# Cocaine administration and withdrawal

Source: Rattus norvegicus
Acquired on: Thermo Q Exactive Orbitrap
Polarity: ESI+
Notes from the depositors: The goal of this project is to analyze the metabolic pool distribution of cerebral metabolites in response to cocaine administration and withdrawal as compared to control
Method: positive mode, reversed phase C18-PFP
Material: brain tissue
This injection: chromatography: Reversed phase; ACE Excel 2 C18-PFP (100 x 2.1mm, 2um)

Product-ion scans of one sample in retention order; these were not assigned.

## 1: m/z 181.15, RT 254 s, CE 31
|MZ|Abundance|
|:-:|:-:|
|134.16|100|
|133.15|60|
|135.14|24|
|148.96|20|
|163.06|5|
|132.30|5|
|162.05|4|
|161.02|2|

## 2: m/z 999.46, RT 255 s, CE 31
|MZ|Abundance|
|:-:|:-:|
|955.55|100|
|932.51|59|
|949.61|28|
|917.99|14|
|875.85|10|
|934.59|10|
|501.21|6|
|983.36|5|
|876.52|5|
|870.49|4|

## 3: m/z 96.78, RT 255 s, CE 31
|MZ|Abundance|
|:-:|:-:|
|69.23|100|
|79.08|45|
|55.06|26|
|68.32|8|
|87.90|7|
|57.10|4|

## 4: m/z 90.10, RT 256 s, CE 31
|MZ|Abundance|
|:-:|:-:|
|72.11|100|
|61.98|89|
|60.84|19|
|89.81|6|
|73.09|5|
|58.18|2|

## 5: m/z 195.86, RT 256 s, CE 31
|MZ|Abundance|
|:-:|:-:|
|164.06|100|
|163.27|20|
|178.08|14|
|177.10|12|
|179.15|9|
|154.14|8|
|139.18|5|
|167.11|5|
|137.05|5|
|151.07|5|

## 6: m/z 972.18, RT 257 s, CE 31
|MZ|Abundance|
|:-:|:-:|
|927.42|100|
|928.12|80|
|889.88|67|
|891.15|35|
|921.99|23|
|921.27|18|
|926.61|18|
|834.73|18|
|952.66|14|
|954.09|11|

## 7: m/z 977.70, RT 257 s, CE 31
|MZ|Abundance|
|:-:|:-:|
|932.10|100|
|933.19|80|
|959.47|67|
|894.81|55|
|960.32|44|
|885.67|43|
|949.48|39|
|926.20|35|
|882.89|33|
|958.54|33|

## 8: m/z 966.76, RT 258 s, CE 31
|MZ|Abundance|
|:-:|:-:|
|922.64|100|
|883.19|43|
|916.56|17|
|884.93|11|
|934.53|8|
|917.27|8|
|826.47|7|
|879.03|6|
|806.43|5|
|935.74|5|

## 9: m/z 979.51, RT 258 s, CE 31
|MZ|Abundance|
|:-:|:-:|
|935.44|100|
|886.41|55|
|934.65|41|
|929.65|35|
|897.99|28|
|833.50|27|
|963.62|23|
|891.26|21|
|897.32|21|
|842.75|18|

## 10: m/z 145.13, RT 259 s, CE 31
|MZ|Abundance|
|:-:|:-:|
|85.11|100|
|127.07|50|
|86.15|6|
|103.18|5|
|99.14|4|

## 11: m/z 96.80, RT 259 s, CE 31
|MZ|Abundance|
|:-:|:-:|
|69.12|100|
|55.09|78|
|79.23|61|
|67.27|16|
|56.19|7|

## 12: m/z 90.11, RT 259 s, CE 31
|MZ|Abundance|
|:-:|:-:|
|72.04|100|
|61.93|89|
|60.86|20|
|73.20|4|
|57.17|4|
|59.56|2|
|90.21|2|

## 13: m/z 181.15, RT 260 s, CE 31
|MZ|Abundance|
|:-:|:-:|
|134.15|100|
|133.15|62|
|135.10|24|
|149.06|17|
|163.04|7|
|161.97|4|
|132.34|4|
|160.89|3|

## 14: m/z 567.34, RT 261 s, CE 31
|MZ|Abundance|
|:-:|:-:|
|555.71|100|
|335.27|9|
|221.15|8|
|546.84|8|
|251.63|8|
|349.71|8|
|273.46|8|
|305.87|7|
|532.05|7|
|320.41|6|

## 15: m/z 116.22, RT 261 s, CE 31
|MZ|Abundance|
|:-:|:-:|
|70.09|100|
|84.07|7|

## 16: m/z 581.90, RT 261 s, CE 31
|MZ|Abundance|
|:-:|:-:|
|570.41|100|
|273.62|11|
|320.59|11|
|561.44|10|
|295.40|9|
|221.09|8|
|305.78|8|
|349.86|8|
|251.69|8|
|546.65|8|

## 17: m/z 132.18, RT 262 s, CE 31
|MZ|Abundance|
|:-:|:-:|
|86.15|100|

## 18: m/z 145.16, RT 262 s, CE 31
|MZ|Abundance|
|:-:|:-:|
|85.08|100|
|127.03|57|
|86.08|6|
|103.17|5|
|99.12|5|

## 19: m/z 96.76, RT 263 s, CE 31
|MZ|Abundance|
|:-:|:-:|
|69.20|100|
|55.10|72|
|79.16|41|
|97.00|30|
|55.93|3|

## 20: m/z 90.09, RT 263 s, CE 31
|MZ|Abundance|
|:-:|:-:|
|72.13|100|
|62.02|69|
|61.37|13|
|60.77|11|
|73.18|5|

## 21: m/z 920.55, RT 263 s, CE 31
|MZ|Abundance|
|:-:|:-:|
|875.12|100|
|910.30|93|
|901.70|78|
|858.12|70|
|856.12|67|
|876.12|56|
|836.98|51|
|894.31|45|
|714.60|41|
|902.50|36|

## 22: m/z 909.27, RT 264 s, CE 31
|MZ|Abundance|
|:-:|:-:|
|865.14|100|
|790.94|38|
|859.48|19|
|827.59|13|
|889.97|12|
|542.38|9|
|507.28|8|
|858.86|7|
|563.80|7|
|725.25|5|

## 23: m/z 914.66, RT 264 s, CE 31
|MZ|Abundance|
|:-:|:-:|
|832.56|100|
|896.41|81|
|893.21|67|
|865.42|67|
|895.50|56|
|899.50|44|
|883.30|38|
|845.48|30|
|870.00|30|
|693.56|28|

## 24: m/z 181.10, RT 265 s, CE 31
|MZ|Abundance|
|:-:|:-:|
|134.13|100|
|133.16|65|
|135.10|23|
|148.96|17|
|163.09|6|
|162.09|5|
|132.20|5|
|161.11|2|

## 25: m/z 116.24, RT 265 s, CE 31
|MZ|Abundance|
|:-:|:-:|
|70.08|100|
|84.02|8|

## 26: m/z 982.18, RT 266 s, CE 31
|MZ|Abundance|
|:-:|:-:|
|936.51|100|
|937.23|81|
|898.03|55|
|898.92|54|
|931.04|31|
|938.24|16|
|892.75|16|
|841.68|14|
|900.10|13|
|542.36|13|

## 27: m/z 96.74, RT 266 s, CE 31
|MZ|Abundance|
|:-:|:-:|
|55.19|100|
|69.18|77|
|79.10|31|
|67.25|7|
|77.95|5|

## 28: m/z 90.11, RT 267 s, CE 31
|MZ|Abundance|
|:-:|:-:|
|72.05|100|
|61.96|58|
|61.11|20|
|58.08|4|
|59.90|2|

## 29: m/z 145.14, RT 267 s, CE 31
|MZ|Abundance|
|:-:|:-:|
|85.11|100|
|127.02|53|
|86.10|6|
|103.18|5|
|99.06|4|

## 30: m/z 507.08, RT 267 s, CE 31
|MZ|Abundance|
|:-:|:-:|
|494.15|100|
|300.32|49|
|372.83|48|
|361.78|46|
|328.82|44|
|314.90|41|
|339.75|40|
|270.85|39|
|221.19|34|
|273.55|34|

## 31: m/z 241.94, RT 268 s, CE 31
|MZ|Abundance|
|:-:|:-:|
|225.13|100|

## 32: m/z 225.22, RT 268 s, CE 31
|MZ|Abundance|
|:-:|:-:|
|133.15|100|
|207.07|50|
|161.14|41|
|174.10|19|
|165.06|9|
|134.21|9|
|208.09|6|
|119.20|6|
|189.15|6|
|162.16|5|

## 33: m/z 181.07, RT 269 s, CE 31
|MZ|Abundance|
|:-:|:-:|
|134.13|100|
|133.15|62|
|135.12|22|
|132.21|5|
|163.06|5|
|162.03|5|
|149.05|3|

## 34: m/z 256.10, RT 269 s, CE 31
|MZ|Abundance|
|:-:|:-:|
|237.11|100|
|238.11|46|
|222.94|42|
|209.01|32|
|224.12|30|
|239.18|30|
|256.20|26|
|211.03|25|
|227.06|24|
|210.11|20|

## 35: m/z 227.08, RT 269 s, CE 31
|MZ|Abundance|
|:-:|:-:|
|134.14|100|
|133.17|85|
|209.14|80|
|208.14|73|
|162.13|57|
|161.13|28|
|175.15|26|
|166.08|14|
|174.10|12|
|190.06|7|

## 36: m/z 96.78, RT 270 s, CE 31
|MZ|Abundance|
|:-:|:-:|
|69.13|100|
|55.16|57|
|79.16|15|
|70.06|11|

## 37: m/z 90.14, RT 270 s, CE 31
|MZ|Abundance|
|:-:|:-:|
|72.03|100|
|62.02|43|
|61.30|37|
|90.07|4|
|73.13|3|
|59.89|3|

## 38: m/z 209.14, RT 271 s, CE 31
|MZ|Abundance|
|:-:|:-:|
|134.14|100|
|135.12|23|
|133.14|17|

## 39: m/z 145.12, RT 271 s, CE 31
|MZ|Abundance|
|:-:|:-:|
|85.13|100|
|127.04|48|
|86.09|6|
|103.18|4|
|99.09|3|

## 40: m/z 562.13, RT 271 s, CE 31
|MZ|Abundance|
|:-:|:-:|
|315.01|100|
|221.03|97|
|317.68|94|
|542.50|90|
|305.79|88|
|320.50|87|
|344.02|87|
|329.33|84|
|361.61|84|
|285.41|84|

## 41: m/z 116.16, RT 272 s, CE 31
|MZ|Abundance|
|:-:|:-:|
|70.06|100|
|84.16|7|

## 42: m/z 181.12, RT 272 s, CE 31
|MZ|Abundance|
|:-:|:-:|
|134.14|100|
|133.10|66|
|149.03|22|
|135.09|22|
|163.00|6|
|162.00|4|
|132.10|3|
|161.07|2|

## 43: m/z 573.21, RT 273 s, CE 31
|MZ|Abundance|
|:-:|:-:|
|339.57|100|
|361.78|92|
|300.27|88|
|328.74|85|
|314.90|85|
|560.19|82|
|376.95|82|
|221.03|79|
|546.64|69|
|305.90|69|

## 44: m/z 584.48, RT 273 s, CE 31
|MZ|Abundance|
|:-:|:-:|
|306.00|100|
|317.62|89|
|320.45|86|
|221.20|77|
|350.73|76|
|339.71|76|
|328.79|75|
|344.08|73|
|251.57|73|
|295.77|72|

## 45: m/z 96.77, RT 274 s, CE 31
|MZ|Abundance|
|:-:|:-:|
|69.19|100|
|55.16|70|
|79.12|36|
|68.31|10|
|67.58|9|

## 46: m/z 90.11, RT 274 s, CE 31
|MZ|Abundance|
|:-:|:-:|
|72.14|100|
|62.15|55|
|61.49|35|
|60.77|9|
|73.11|6|
|58.78|3|
|90.14|3|
|58.00|3|

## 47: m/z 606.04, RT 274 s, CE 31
|MZ|Abundance|
|:-:|:-:|
|221.16|100|
|364.37|72|
|317.70|71|
|335.13|71|
|300.18|71|
|344.05|70|
|320.50|67|
|305.81|62|
|339.69|59|
|329.49|58|

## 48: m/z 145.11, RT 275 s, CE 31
|MZ|Abundance|
|:-:|:-:|
|85.10|100|
|127.03|55|
|86.09|6|
|99.07|4|
|103.10|4|

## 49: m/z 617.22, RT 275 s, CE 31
|MZ|Abundance|
|:-:|:-:|
|335.10|100|
|590.94|96|
|221.10|90|
|305.83|88|
|320.48|77|
|273.68|74|
|317.64|68|
|285.42|68|
|300.12|67|
|344.00|64|

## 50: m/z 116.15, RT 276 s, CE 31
|MZ|Abundance|
|:-:|:-:|
|70.08|100|
|84.03|8|

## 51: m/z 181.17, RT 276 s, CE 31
|MZ|Abundance|
|:-:|:-:|
|134.14|100|
|133.11|56|
|135.11|25|
|149.00|17|
|163.05|6|
|132.37|5|
|161.99|4|
|136.12|2|
|160.90|2|

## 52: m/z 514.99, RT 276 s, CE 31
|MZ|Abundance|
|:-:|:-:|
|372.42|100|
|339.68|82|
|361.74|77|
|317.88|74|
|504.41|62|
|306.85|53|
|363.41|52|
|350.70|51|
|383.68|48|
|328.72|48|

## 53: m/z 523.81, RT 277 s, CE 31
|MZ|Abundance|
|:-:|:-:|
|339.68|100|
|372.44|99|
|350.80|87|
|328.56|84|
|317.76|76|
|398.69|76|
|389.74|64|
|361.73|62|
|295.71|62|
|354.67|61|

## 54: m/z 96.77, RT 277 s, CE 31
|MZ|Abundance|
|:-:|:-:|
|55.11|100|
|79.05|66|
|69.19|57|
|89.11|10|
|67.22|10|
|80.05|5|
|68.10|5|
|78.16|5|

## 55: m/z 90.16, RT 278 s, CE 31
|MZ|Abundance|
|:-:|:-:|
|72.04|100|
|62.01|79|
|61.13|20|
|73.17|5|
|60.16|4|

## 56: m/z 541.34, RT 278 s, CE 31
|MZ|Abundance|
|:-:|:-:|
|350.82|100|
|372.53|76|
|354.65|70|
|339.82|66|
|317.66|65|
|416.15|64|
|383.61|60|
|306.81|58|
|398.60|56|
|361.68|52|

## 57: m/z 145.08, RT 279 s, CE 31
|MZ|Abundance|
|:-:|:-:|
|85.13|100|
|127.04|51|
|86.09|6|
|103.08|5|
|99.08|4|

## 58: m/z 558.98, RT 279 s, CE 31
|MZ|Abundance|
|:-:|:-:|
|350.30|100|
|372.59|94|
|339.72|79|
|306.76|69|
|354.68|64|
|363.47|63|
|361.56|57|
|543.18|57|
|394.53|57|
|295.72|56|

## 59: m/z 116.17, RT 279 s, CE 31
|MZ|Abundance|
|:-:|:-:|
|70.08|100|
|84.03|8|

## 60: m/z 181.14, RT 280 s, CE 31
|MZ|Abundance|
|:-:|:-:|
|134.13|100|
|133.15|62|
|135.10|25|
|148.98|20|
|163.06|6|
|161.99|4|
|132.11|4|
|160.93|2|

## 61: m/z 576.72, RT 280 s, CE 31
|MZ|Abundance|
|:-:|:-:|
|339.69|100|
|361.56|85|
|329.11|82|
|317.72|81|
|295.65|74|
|354.75|69|
|314.81|69|
|372.19|69|
|552.12|69|
|380.97|67|

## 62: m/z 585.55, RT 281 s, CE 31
|MZ|Abundance|
|:-:|:-:|
|339.70|100|
|328.67|98|
|398.76|89|
|372.38|85|
|350.77|84|
|416.33|79|
|394.84|63|
|343.95|62|
|389.82|61|
|383.55|58|

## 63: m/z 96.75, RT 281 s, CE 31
|MZ|Abundance|
|:-:|:-:|
|55.11|100|
|69.19|95|
|79.22|15|
|97.14|5|
|82.24|4|

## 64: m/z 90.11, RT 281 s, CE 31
|MZ|Abundance|
|:-:|:-:|
|72.04|100|
|61.46|41|
|62.16|35|
|90.21|5|
|73.13|5|

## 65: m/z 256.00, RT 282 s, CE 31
|MZ|Abundance|
|:-:|:-:|
|239.23|100|

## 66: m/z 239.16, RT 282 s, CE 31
|MZ|Abundance|
|:-:|:-:|
|147.15|100|
|175.18|94|
|133.16|21|
|221.09|20|
|176.27|18|
|148.23|18|
|188.13|5|
|222.16|4|
|134.19|4|
|179.15|3|

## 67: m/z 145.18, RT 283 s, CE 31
|MZ|Abundance|
|:-:|:-:|
|85.10|100|
|127.06|50|
|86.06|6|
|103.11|4|
|99.07|4|

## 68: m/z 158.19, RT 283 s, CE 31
|MZ|Abundance|
|:-:|:-:|
|102.12|100|
|116.17|5|
|103.11|4|
|57.18|4|
|158.16|3|

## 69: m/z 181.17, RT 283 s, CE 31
|MZ|Abundance|
|:-:|:-:|
|134.13|100|
|133.14|67|
|135.13|24|
|148.97|13|
|163.09|5|
|162.06|4|
|132.11|3|
|161.07|3|
|136.13|2|

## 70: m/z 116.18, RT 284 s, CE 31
|MZ|Abundance|
|:-:|:-:|
|70.10|100|
|84.00|9|

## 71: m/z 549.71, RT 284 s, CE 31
|MZ|Abundance|
|:-:|:-:|
|372.15|100|
|354.63|95|
|416.06|95|
|398.82|72|
|442.65|63|
|536.55|63|
|380.97|62|
|363.53|61|
|339.76|59|
|379.02|59|

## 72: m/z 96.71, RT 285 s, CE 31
|MZ|Abundance|
|:-:|:-:|
|69.07|100|
|55.14|81|
|79.14|14|
|53.12|3|
|96.96|3|
|56.16|3|

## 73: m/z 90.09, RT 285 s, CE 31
|MZ|Abundance|
|:-:|:-:|
|72.04|100|
|62.02|64|
|61.37|9|
|73.13|8|
|60.65|8|

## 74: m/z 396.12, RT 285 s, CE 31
|MZ|Abundance|
|:-:|:-:|
|153.12|100|
|264.84|51|
|377.18|22|
|378.16|12|
|363.09|10|
|349.00|9|
|350.03|8|
|352.22|8|
|364.31|7|
|337.12|7|

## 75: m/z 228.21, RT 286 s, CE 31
|MZ|Abundance|
|:-:|:-:|
|193.13|100|
|211.14|75|
|175.23|63|
|210.22|43|
|209.16|23|
|109.23|5|
|95.12|5|
|151.25|4|
|97.03|3|
|212.11|3|

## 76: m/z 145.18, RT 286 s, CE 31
|MZ|Abundance|
|:-:|:-:|
|85.10|100|
|127.03|51|
|86.10|6|
|103.12|5|
|99.07|3|

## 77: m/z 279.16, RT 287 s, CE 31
|MZ|Abundance|
|:-:|:-:|
|201.03|100|
|202.05|10|
|279.09|8|
|219.06|3|
|221.23|3|

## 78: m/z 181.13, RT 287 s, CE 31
|MZ|Abundance|
|:-:|:-:|
|134.11|100|
|133.12|58|
|135.13|23|
|148.99|17|
|163.07|6|
|132.31|5|
|162.01|4|
|161.00|3|
|164.05|2|

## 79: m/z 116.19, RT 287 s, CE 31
|MZ|Abundance|
|:-:|:-:|
|70.08|100|
|84.19|8|

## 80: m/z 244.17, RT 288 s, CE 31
|MZ|Abundance|
|:-:|:-:|
|226.21|100|

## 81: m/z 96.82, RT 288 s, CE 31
|MZ|Abundance|
|:-:|:-:|
|69.15|100|
|55.22|86|
|79.18|30|
|96.98|9|

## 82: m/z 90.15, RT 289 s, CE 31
|MZ|Abundance|
|:-:|:-:|
|72.03|100|
|61.96|73|
|61.29|8|
|73.13|5|
|60.57|4|
|58.48|4|

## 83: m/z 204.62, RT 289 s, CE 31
|MZ|Abundance|
|:-:|:-:|
|186.10|100|
|187.06|73|
|161.05|42|
|60.16|24|
|172.01|15|
|173.00|12|
|170.12|10|
|169.06|9|
|179.04|9|
|158.12|8|

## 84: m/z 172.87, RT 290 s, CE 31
|MZ|Abundance|
|:-:|:-:|
|141.09|100|

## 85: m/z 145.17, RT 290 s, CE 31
|MZ|Abundance|
|:-:|:-:|
|85.11|100|
|127.05|53|
|86.10|6|
|103.05|4|
|99.08|3|

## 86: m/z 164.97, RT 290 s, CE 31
|MZ|Abundance|
|:-:|:-:|
|132.97|100|
|132.01|18|
|133.97|8|
|118.10|3|

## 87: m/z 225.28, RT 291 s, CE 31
|MZ|Abundance|
|:-:|:-:|
|100.09|100|
|143.09|6|
|83.15|5|
|207.09|3|
|101.22|3|

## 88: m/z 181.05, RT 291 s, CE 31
|MZ|Abundance|
|:-:|:-:|
|134.14|100|
|133.16|66|
|135.12|21|
|148.98|11|
|163.10|7|
|162.07|6|
|132.22|4|
|161.05|3|

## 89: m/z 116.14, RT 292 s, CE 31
|MZ|Abundance|
|:-:|:-:|
|70.09|100|
|84.16|8|

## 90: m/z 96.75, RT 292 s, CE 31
|MZ|Abundance|
|:-:|:-:|
|55.23|100|
|69.11|99|
|79.13|29|
|67.11|22|
|68.02|15|
|57.29|3|

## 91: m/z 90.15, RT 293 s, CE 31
|MZ|Abundance|
|:-:|:-:|
|72.10|100|
|62.07|49|
|61.32|22|
|60.57|6|
|73.20|6|
|90.10|4|

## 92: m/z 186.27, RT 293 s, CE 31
|MZ|Abundance|
|:-:|:-:|
|71.11|100|
|57.16|86|
|110.05|76|
|85.07|67|
|169.00|66|
|167.10|62|
|168.09|33|
|154.01|17|
|123.15|14|
|153.09|13|

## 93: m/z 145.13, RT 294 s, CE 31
|MZ|Abundance|
|:-:|:-:|
|85.13|100|
|127.03|58|
|86.11|6|
|103.20|5|
|99.10|4|

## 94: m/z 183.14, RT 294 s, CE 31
|MZ|Abundance|
|:-:|:-:|
|105.07|100|
|135.13|53|
|134.15|26|
|136.17|14|
|165.09|11|
|155.08|7|
|137.12|6|
|106.07|5|
|123.24|3|
|164.09|3|

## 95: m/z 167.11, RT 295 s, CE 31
|MZ|Abundance|
|:-:|:-:|
|120.12|100|
|134.91|82|
|121.10|15|
|149.09|13|
|148.12|4|
|123.18|4|
|139.11|4|
|138.17|3|
|152.93|3|
|107.07|2|

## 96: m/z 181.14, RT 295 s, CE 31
|MZ|Abundance|
|:-:|:-:|
|134.16|100|
|133.16|66|
|135.13|26|
|149.03|7|
|163.05|7|
|162.04|5|
|132.28|5|
|136.11|2|
|161.01|2|

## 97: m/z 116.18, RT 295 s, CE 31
|MZ|Abundance|
|:-:|:-:|
|70.09|100|
|84.05|6|

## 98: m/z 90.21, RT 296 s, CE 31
|MZ|Abundance|
|:-:|:-:|
|72.04|100|
|62.00|56|
|61.01|7|
|73.05|6|
|90.15|5|

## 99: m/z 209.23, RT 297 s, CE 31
|MZ|Abundance|
|:-:|:-:|
|194.13|100|
|209.20|68|
|195.22|11|
|167.12|3|
|125.06|2|

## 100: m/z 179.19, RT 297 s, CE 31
|MZ|Abundance|
|:-:|:-:|
|109.10|100|
|123.05|53|
|95.11|46|
|121.13|44|
|161.13|38|
|119.11|28|
|133.14|26|
|81.10|24|
|137.17|21|
|105.09|19|

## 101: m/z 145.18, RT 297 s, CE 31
|MZ|Abundance|
|:-:|:-:|
|85.13|100|
|127.05|53|
|86.18|6|
|103.11|5|
|99.11|5|

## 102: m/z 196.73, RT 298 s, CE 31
|MZ|Abundance|
|:-:|:-:|
|179.05|100|
|178.06|68|
|164.02|61|
|154.15|61|
|137.19|41|
|151.14|31|
|168.07|24|
|150.12|22|
|165.02|17|
|169.10|16|

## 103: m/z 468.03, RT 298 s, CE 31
|MZ|Abundance|
|:-:|:-:|
|451.18|100|
|450.47|51|
|393.39|33|
|449.25|31|
|383.42|22|
|435.08|22|
|436.23|15|
|421.94|15|
|458.86|15|
|437.26|13|

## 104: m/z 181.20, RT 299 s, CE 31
|MZ|Abundance|
|:-:|:-:|
|134.14|100|
|133.15|63|
|135.12|28|
|149.09|7|
|163.05|6|
|162.04|5|
|132.09|4|
|136.11|3|
|110.10|2|

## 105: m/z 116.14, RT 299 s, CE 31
|MZ|Abundance|
|:-:|:-:|
|70.09|100|
|84.06|6|

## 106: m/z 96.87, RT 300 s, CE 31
|MZ|Abundance|
|:-:|:-:|
|69.17|100|
|55.16|57|
|78.95|36|
|67.09|20|
|97.25|12|
|68.14|8|

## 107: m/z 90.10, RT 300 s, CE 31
|MZ|Abundance|
|:-:|:-:|
|72.05|100|
|61.93|57|
|60.98|9|
|73.11|8|
|60.15|6|
|89.98|2|

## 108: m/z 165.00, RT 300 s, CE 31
|MZ|Abundance|
|:-:|:-:|
|132.99|100|
|132.02|6|

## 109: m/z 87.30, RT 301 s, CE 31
|MZ|Abundance|
|:-:|:-:|
|69.18|100|
|55.11|67|
|57.20|8|

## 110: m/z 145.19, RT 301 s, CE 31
|MZ|Abundance|
|:-:|:-:|
|85.10|100|
|127.05|56|
|86.18|7|
|103.15|5|
|99.05|4|

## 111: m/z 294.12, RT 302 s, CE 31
|MZ|Abundance|
|:-:|:-:|
|277.07|100|
|275.14|89|
|232.88|84|
|276.21|44|
|260.97|44|
|250.96|30|
|265.11|30|
|230.89|28|
|249.05|26|
|263.00|24|

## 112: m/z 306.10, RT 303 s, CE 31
|MZ|Abundance|
|:-:|:-:|
|288.88|100|
|271.15|25|
|145.03|8|
|216.77|6|
|287.46|2|

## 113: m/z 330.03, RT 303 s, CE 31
|MZ|Abundance|
|:-:|:-:|
|295.07|100|
|283.03|4|
|312.28|4|
|311.19|4|
|313.12|4|
|297.04|2|

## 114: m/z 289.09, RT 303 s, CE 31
|MZ|Abundance|
|:-:|:-:|
|270.24|100|
|271.20|39|
|118.13|16|
|257.04|14|
|145.04|12|
|144.17|11|
|243.08|10|
|261.17|8|
|241.82|8|
|245.13|7|

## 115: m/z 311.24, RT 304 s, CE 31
|MZ|Abundance|
|:-:|:-:|
|293.19|100|
|311.45|55|
|279.18|48|
|278.13|44|
|167.14|24|
|292.38|22|
|237.12|16|
|283.15|15|
|275.14|15|
|266.44|15|

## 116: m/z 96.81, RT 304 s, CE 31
|MZ|Abundance|
|:-:|:-:|
|55.16|100|
|69.16|55|
|79.09|27|
|67.28|12|
|57.10|9|

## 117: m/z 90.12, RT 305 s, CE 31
|MZ|Abundance|
|:-:|:-:|
|72.14|100|
|61.88|70|
|60.76|10|
|73.15|5|
|58.76|2|

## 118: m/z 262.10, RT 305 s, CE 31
|MZ|Abundance|
|:-:|:-:|
|243.13|100|
|245.08|72|
|233.15|60|
|230.00|54|
|219.06|53|
|229.07|45|
|262.26|39|
|201.17|37|
|217.10|37|
|215.19|35|
